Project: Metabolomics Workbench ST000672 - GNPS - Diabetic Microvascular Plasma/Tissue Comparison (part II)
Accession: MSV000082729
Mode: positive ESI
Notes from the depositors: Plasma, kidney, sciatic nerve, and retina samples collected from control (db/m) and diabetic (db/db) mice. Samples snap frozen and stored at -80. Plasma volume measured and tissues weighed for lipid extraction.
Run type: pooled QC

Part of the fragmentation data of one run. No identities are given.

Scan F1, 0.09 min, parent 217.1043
m/z,相対強度
54.9896,45
55.0587,30
77.0372,24
88.1084,75
98.9717,1000
111.0472,21
114.9198,29
139.0283,32
155.0623,42
156.9680,34
157.0114,504
157.0440,42
158.0041,93
158.0281,25
159.0270,34
159.1184,34
173.0630,35
173.0731,88
199.0553,28
199.1329,28
200.0966,76
200.1180,28

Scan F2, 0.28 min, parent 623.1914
m/z,相対強度
73.0272,189
87.0407,166
89.0562,600
102.0631,120
124.0741,215
133.0797,1000
146.0863,166
155.0913,144
168.0996,103
177.1041,871
199.1156,203
221.1276,433
243.1395,125
265.1533,260
309.1783,138
371.2098,128
397.2262,103
621.3689,198
621.4634,182
621.5640,127
621.6616,179
623.1976,238

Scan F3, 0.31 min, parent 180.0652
m/z,相対強度
50.0171,22
51.0263,40
77.0361,510
105.0296,1000

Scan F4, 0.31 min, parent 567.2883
m/z,相対強度
111.0447,114
155.0696,750
173.0788,599
199.0975,78
208.1024,75
217.1060,1000
218.1088,61
261.1302,142
316.1525,72
345.1549,108
389.1786,329
424.2003,183
433.2052,951
477.2345,366
494.7530,63
532.2458,107
539.2640,83
549.7665,255
550.2676,81
558.7753,260
559.2730,89
567.2856,811

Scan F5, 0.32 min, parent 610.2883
m/z,相対強度
89.0613,304
133.0896,455
155.0691,466
173.0804,523
177.1119,482
190.0496,511
207.0801,449
217.1042,475
265.1745,190
266.9989,229
371.2115,180
379.0983,585
387.1568,230
390.1842,185
396.1279,1000
399.3175,187
420.9331,192
449.1248,396
575.1833,308
592.1521,228
593.3766,313
608.3703,202

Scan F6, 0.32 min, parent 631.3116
m/z,相対強度
89.0612,56
111.0438,53
155.0685,392
173.0794,294
208.1017,82
217.1056,611
261.1310,149
309.1401,59
316.1530,67
327.1461,72
345.1510,154
389.1761,328
433.2027,434
434.2174,64
477.2314,209
505.7408,53
561.2332,75
605.2696,118
613.8091,59
614.2939,114
623.2985,56
631.3121,1000

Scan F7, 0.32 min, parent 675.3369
m/z,相対強度
155.0700,240
173.0812,195
217.1069,347
261.1315,72
345.1526,58
389.1796,176
424.2014,64
433.2032,461
434.2147,42
477.2315,115
532.2526,53
539.2675,51
561.2588,46
605.2821,126
640.3034,39
649.3043,274
650.3118,63
657.8168,107
658.3176,89
666.8195,88
667.3193,66
675.3300,1000

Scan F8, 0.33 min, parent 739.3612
m/z,相対強度
133.0857,55
155.0708,264
173.0808,268
217.1056,475
261.1341,113
345.1582,74
389.1762,213
390.1909,54
433.2040,597
434.2010,101
477.2303,158
605.2711,90
607.2493,95
649.2960,380
650.3140,100
693.3286,151
694.3115,69
721.8239,48
722.3471,133
730.8367,72
731.3558,88
739.3593,1000

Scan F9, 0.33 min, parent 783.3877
m/z,相対強度
155.0699,150
173.0815,90
217.1063,190
261.1308,59
345.1599,40
389.1818,161
424.1982,32
433.2040,393
434.2065,32
477.2308,80
561.2620,36
605.2705,85
649.3046,228
650.3074,43
657.8107,29
693.3286,109
743.8501,29
748.3378,39
765.8698,96
766.3644,71
774.8732,82
783.3848,1000

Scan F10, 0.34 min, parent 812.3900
m/z,相対強度
155.0701,39
173.0795,40
217.1062,63
261.1365,15
345.1512,16
389.1783,65
433.2029,212
477.2330,13
543.2415,13
561.2501,64
605.2748,68
627.5319,25
649.3004,141
667.3229,15
693.3400,21
694.3342,16
777.3474,204
794.3110,13
795.3729,54
804.3788,16
808.4022,10
812.3857,1000

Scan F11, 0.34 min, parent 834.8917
m/z,相対強度
155.0689,166
173.0807,166
177.1180,84
217.1030,293
261.1368,89
389.1784,185
433.2057,524
477.2472,130
649.3093,288
650.3082,91
748.3301,120
777.3376,92
800.3250,109
817.3805,205
818.3107,94
826.3390,111
826.3588,119
826.8685,95
829.0858,95
830.4058,214
833.2589,222
834.8895,1000

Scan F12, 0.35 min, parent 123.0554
m/z,相対強度
50.0164,27
51.0228,46
52.0165,27
52.0284,23
53.0389,171
78.0314,373
79.0396,40
80.0472,1000
96.0423,85
106.0245,61

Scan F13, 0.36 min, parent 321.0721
m/z,相対強度
98.9185,39
136.0215,130
138.9362,45
162.0342,43
175.0472,36
186.0398,36
200.0516,66
201.0569,37
202.0673,66
220.9448,50
223.0292,38
230.0873,76
231.0904,53
234.0400,53
239.0668,101
239.0866,57
239.1223,41
243.0935,169
261.0487,36
277.0819,482
303.1521,34
321.0732,1000

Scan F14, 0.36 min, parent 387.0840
m/z,相対強度
103.0554,37
107.0503,23
139.0217,169
155.0168,26
167.0152,42
178.0766,63
187.0214,17
193.0981,62
194.1092,21
206.9809,87
212.0400,18
223.0122,31
271.0952,22
286.0889,26
289.0684,38
304.9514,27
305.0540,49
327.0466,19
350.0529,58
369.0934,17
370.0647,16
387.0833,1000

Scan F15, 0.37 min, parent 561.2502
m/z,相対強度
136.9409,68
218.9415,31
232.9671,45
234.9149,31
299.0035,53
299.1228,63
314.9687,23
315.0945,211
316.9217,65
331.0689,64
332.8867,31
365.1397,41
381.1624,26
396.9767,38
397.0998,46
463.1265,48
478.9828,56
479.0969,124
479.1241,36
501.0488,45
501.1125,24
561.2452,1000

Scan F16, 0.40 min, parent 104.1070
m/z,相対強度
58.0658,196
59.0738,21
60.0812,282
104.1047,1000

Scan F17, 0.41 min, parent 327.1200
m/z,相対強度
98.9851,28
123.0774,7
136.9399,11
152.0712,12
153.0321,33
154.0405,8
160.9022,11
162.8957,11
174.9917,10
195.0466,11
197.0577,126
211.0728,7
215.0306,12
229.0797,11
229.1426,7
245.0516,5
251.0072,22
253.0881,18
267.1247,11
309.1525,18
310.2267,9
327.1216,1000

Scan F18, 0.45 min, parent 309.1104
m/z,相対強度
121.1003,256
123.0843,479
123.1217,221
155.1133,165
157.0865,166
167.0140,429
179.0645,289
205.1196,285
233.1142,279
233.1343,253
236.1650,652
249.0781,210
249.1147,210
249.1609,786
251.1234,308
251.1518,1000
274.1040,412
291.1519,170
291.1941,453
291.2386,170
292.0404,340
292.2017,616

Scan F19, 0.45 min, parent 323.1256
m/z,相対強度
96.9261,36
98.9767,30
123.1125,13
137.0711,40
160.8935,15
167.1052,15
176.8698,20
193.0823,47
216.8606,17
233.1106,22
245.1024,32
250.1909,18
262.9818,19
265.1642,37
277.1620,24
277.2149,26
288.1900,15
305.1533,35
305.2211,15
305.2480,40
306.1644,30
323.1295,1000

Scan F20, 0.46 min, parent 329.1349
m/z,相対強度
89.1143,20
97.0624,44
98.9858,125
137.0956,21
174.9907,40
181.0949,24
199.0448,28
212.0901,29
213.0572,37
227.1158,30
240.0889,41
250.9955,30
252.9919,50
255.1010,32
293.1035,22
293.1651,26
293.2191,36
294.1733,38
294.2098,22
294.2403,23
311.1855,38
329.1380,1000

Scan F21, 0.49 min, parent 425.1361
m/z,相対強度
235.1180,6
240.1558,6
255.1227,6
268.0756,6
295.1508,9
308.1891,7
321.0505,6
327.1632,6
343.1437,6
365.0372,6
365.1331,9
365.1638,9
365.1902,6
372.2195,8
407.2627,6
408.2481,11
425.1331,1000

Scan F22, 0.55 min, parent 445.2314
m/z,相対強度
59.0637,150
89.1150,6
100.1090,9
101.1099,9
101.1262,7
123.0902,7
195.0071,9
219.1783,7
265.0908,29
311.1666,8
325.1045,67
325.1252,12
325.1468,32
385.0387,24
385.1709,9
385.1910,17
392.3003,18
410.2346,36
427.1848,9
428.2276,14
428.2561,23
445.2317,1000

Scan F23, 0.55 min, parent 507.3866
m/z,相対強度
86.0994,99
100.1133,28
132.1378,876
187.1048,39
219.1800,95
220.1849,105
255.1481,34
357.1762,27
376.2497,28
387.1193,42
447.1788,45
447.2056,45
447.2668,30
489.1921,31
489.3357,31
490.2572,63
490.2932,47
490.3304,204
505.7708,48
507.3897,1000

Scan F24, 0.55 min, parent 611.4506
m/z,相対強度
203.1452,16
219.1738,288
236.1712,13
302.1898,11
376.2576,514
611.4473,1000

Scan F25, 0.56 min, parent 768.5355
m/z,相対強度
376.2581,1000
393.2851,618
751.5081,122
768.5342,205

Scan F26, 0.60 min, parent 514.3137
m/z,相対強度
83.0871,13
100.1132,119
119.0853,48
135.0799,9
226.2022,6
235.1429,5
281.1330,10
415.2086,109
479.3000,7
512.6760,7
514.3130,1000

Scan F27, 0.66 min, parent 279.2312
m/z,相対強度
67.0561,36
81.0713,53
88.1115,27
95.0867,24
98.9763,1000
149.0229,421
158.9955,597
159.0320,563
159.0666,29
173.0495,43
201.0454,308
205.0897,37
219.0146,82
219.0525,204
219.0887,150
233.2172,20
261.2074,44
279.2276,303

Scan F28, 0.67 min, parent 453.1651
m/z,相対強度
88.1130,14
98.9860,33
208.9486,8
210.9437,19
210.9532,16
211.9596,9
244.2264,10
270.0908,8
321.9179,12
322.9152,35
323.9172,37
324.9012,7
325.9218,10
333.1602,19
349.1672,7
357.2758,32
393.2565,14
434.8867,16
435.8840,302
436.2666,10
451.4382,9
453.1673,1000

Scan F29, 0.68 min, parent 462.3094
m/z,相対強度
88.1161,87
100.1132,87
102.1303,102
119.0870,117
120.0937,108
341.0086,197
341.0300,80
367.2541,116
374.2473,67
375.2582,157
385.2202,68
409.3236,70
417.2126,83
417.2281,322
427.2164,72
427.2777,161
429.0923,150
445.1006,73
445.1245,183
445.1450,238
445.2426,238
462.3094,1000

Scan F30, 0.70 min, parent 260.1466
m/z,相対強度
54.9881,24
71.9553,9
98.9766,424
140.0013,136
149.0289,12
158.9959,109
159.0314,147
162.0358,11
173.0233,22
174.0367,319
175.0444,70
176.0516,28
177.0657,11
188.0487,35
200.0233,47
200.0617,82
219.0525,21
219.0901,11
225.2157,9
243.1492,17
243.2076,9
260.1471,1000
